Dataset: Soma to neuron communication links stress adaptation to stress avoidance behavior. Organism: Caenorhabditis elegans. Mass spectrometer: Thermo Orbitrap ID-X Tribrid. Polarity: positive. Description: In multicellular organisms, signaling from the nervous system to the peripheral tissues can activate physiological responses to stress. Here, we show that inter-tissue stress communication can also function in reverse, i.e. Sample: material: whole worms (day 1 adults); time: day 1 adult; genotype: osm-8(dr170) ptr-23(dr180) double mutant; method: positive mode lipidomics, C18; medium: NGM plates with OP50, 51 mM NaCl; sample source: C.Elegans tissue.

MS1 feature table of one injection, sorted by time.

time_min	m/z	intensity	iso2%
5.69	490.301	1.8e5	-
5.69	372.238	1.7e5	-
5.69	430.280	1.6e5	-
5.71	752.486	1.9e5	-
5.74	784.548	9.3e5	-
5.74	524.371	6.8e5	-
5.74	796.512	4.0e5	-
5.74	415.357	2.3e5	-
5.74	796.488	2.1e5	-
5.74	460.415	1.6e5	-
5.76	780.517	5.5e5	-
5.76	778.501	3.3e5	-
5.79	840.575	1.3e6	-
5.79	338.342	4.9e5	-
5.79	584.452	1.7e5	-
5.79	304.212	1.6e5	-
5.81	808.548	7.3e5	-
5.81	826.559	7.3e5	-
5.81	679.561	4.6e5	-
5.81	390.249	4.6e5	-
5.81	330.191	1.8e5	-
5.81	466.301	1.7e5	-
5.84	473.318	9.8e5	-
5.84	518.376	5.8e5	-
5.84	406.243	5.4e5	-
5.84	364.233	5.2e5	-
5.84	560.423	4.8e5	-
5.84	760.512	3.2e5	68
5.84	531.371	2.5e5	-
5.84	290.196	2.1e5	-
5.84	490.346	2.0e5	-
5.84	772.548	1.9e5	-
5.87	824.522	3.2e5	-
5.87	816.481	2.8e5	-
5.87	870.549	2.8e5	-
5.87	426.430	2.8e5	-
5.87	574.439	1.8e5	-
5.89	790.559	3.5e5	-
5.92	724.491	5.8e5	-
5.92	804.575	5.5e5	-
5.92	464.285	3.1e5	-
5.92	430.425	2.9e5	-
5.92	434.275	2.6e5	-
5.92	407.349	2.2e5	-
5.92	688.953	2.0e5	-
5.92	450.306	1.9e5	-
5.92	917.599	1.9e5	-
5.92	484.436	1.8e5	-
5.94	861.217	4.8e5	-
5.94	408.259	4.2e5	-
5.94	646.667	3.7e5	-
5.94	846.564	3.4e5	-
5.94	1291.323	3.3e5	-
5.94	446.275	2.4e5	-
5.94	646.165	2.1e5	-
5.94	688.702	2.0e5	-
5.97	862.558	5.9e5	-
5.97	646.416	4.3e5	-
5.97	834.504	4.2e5	-
5.97	767.560	2.4e5	-
5.97	489.313	2.4e5	-
5.97	446.311	1.9e5	-
5.97	874.580	1.5e5	-
5.99	772.491	1.1e6	-
5.99	388.269	2.7e5	-
5.99	576.418	1.7e5	-
5.99	402.285	1.6e5	-
6.02	828.575	6.1e5	-
6.02	804.468	3.9e5	-
6.02	806.466	2.1e5	-
6.02	520.311	1.5e5	-
6.04	410.399	9.1e5	-
6.04	788.580	3.0e5	-
6.04	427.251	1.9e5	-
6.07	784.548	7.3e5	-
6.07	476.329	5.8e5	-
6.07	504.361	4.9e5	-
6.07	712.491	4.5e5	-
6.07	459.302	3.8e5	-
6.07	546.407	2.3e5	-
6.07	326.342	2.1e5	-
6.07	517.356	2.0e5	-
6.07	800.483	1.6e5	-
6.09	858.575	5.2e5	-
6.12	824.543	1.2e6	-
6.12	784.513	2.4e5	-
6.12	792.538	1.6e5	-
6.14	798.564	1.1e6	-
6.14	420.259	5.0e5	-
6.14	360.238	3.0e5	-
6.14	766.501	2.6e5	-
6.14	416.264	1.8e5	-
6.17	760.548	3.2e5	-
6.17	348.238	2.7e5	-
6.17	476.285	2.4e5	-
6.17	372.274	1.6e5	-
6.19	334.222	3.6e5	-
6.19	646.416	2.9e5	-
6.19	662.475	2.3e5	-
6.19	424.254	1.6e5	-
6.22	822.564	1.2e6	-
6.22	861.217	4.8e5	-
6.22	1291.323	4.6e5	-
6.22	404.228	2.4e5	-
6.22	422.275	2.3e5	-
6.22	478.301	2.3e5	-
6.22	438.270	2.0e5	-
6.22	323.146	1.9e5	-
6.22	504.316	1.7e5	-
6.24	1206.749	1.0e6	-
6.24	818.590	6.7e5	15
6.24	804.835	5.8e5	-
6.24	774.528	4.7e5	-
6.24	452.249	2.3e5	-
6.24	604.129	2.3e5	-
6.24	434.238	2.3e5	-
6.24	397.183	2.3e5	-
6.24	383.167	2.2e5	-
6.24	415.194	2.1e5	-
6.24	368.228	2.0e5	-
6.24	353.157	1.9e5	-
6.24	345.152	1.9e5	-
6.24	466.264	1.7e5	-
6.24	433.254	1.7e5	-
6.24	413.178	1.7e5	-
6.24	387.199	1.6e5	-
6.24	482.296	1.6e5	-
6.24	274.274	1.5e5	-
6.24	506.296	1.5e5	-
6.24	376.197	1.5e5	-
6.24	603.878	1.5e5	-
6.24	431.189	1.5e5	-
6.27	419.349	6.2e5	-
6.27	806.532	4.8e5	-
6.27	874.556	3.7e5	-
6.27	960.112	3.0e5	-
6.27	320.207	2.9e5	-
6.27	465.318	2.8e5	-
6.27	341.157	2.6e5	-
6.27	810.504	2.5e5	-
6.27	357.152	2.4e5	-
6.27	494.296	1.9e5	-
6.27	443.225	1.9e5	-
6.27	824.522	1.6e5	-
6.27	369.152	1.6e5	-
6.30	852.574	1.8e6	15
6.30	834.564	7.7e5	-
6.30	383.331	6.2e5	-
6.30	442.425	5.1e5	-
6.30	319.336	3.5e5	-
6.30	311.146	2.1e5	-
6.32	448.290	4.1e5	-
6.32	836.579	3.7e5	-
6.32	506.332	1.8e5	-
6.35	804.574	4.0e5	-
6.37	488.394	3.7e5	-
6.37	306.191	3.3e5	-
6.37	392.264	3.2e5	-
6.37	374.254	2.5e5	-
6.37	748.490	2.2e5	-
6.37	406.280	2.0e5	-
6.37	294.191	1.9e5	-
6.40	738.506	1.8e6	12
6.40	419.315	3.0e5	-
6.40	462.306	2.5e5	-
6.40	700.491	2.1e5	-
6.40	480.280	1.6e5	-
6.42	352.233	3.5e5	-
6.42	464.373	1.8e5	-
6.42	318.227	1.7e5	-
6.42	800.543	1.6e5	-
6.45	798.504	6.4e5	-
6.45	842.590	5.8e5	14
6.45	312.326	3.9e5	-
6.45	864.573	1.6e5	-
6.47	460.363	1.4e6	-
6.47	486.451	7.3e5	-
6.47	758.475	4.9e5	26
6.47	812.543	4.6e5	-
6.47	814.559	3.5e5	-
6.47	802.595	3.2e5	-
6.47	756.517	1.7e5	-
6.47	761.551	1.5e5	-
6.50	538.386	5.0e5	-
6.50	848.578	1.6e5	-
6.52	688.491	5.6e5	-
6.52	849.022	2.8e5	-
6.52	385.331	2.0e5	-
6.55	826.457	3.2e5	-
6.55	864.493	3.2e5	-
6.55	913.642	2.6e5	-
6.58	838.558	1.7e6	-
6.58	1250.294	5.1e5	-
6.58	338.341	3.0e5	-
6.58	943.652	2.9e5	-
6.58	927.658	2.9e5	-
6.58	1261.787	2.5e5	-
6.58	845.512	2.1e5	-
6.58	957.669	2.0e5	-
6.60	827.489	9.0e5	-
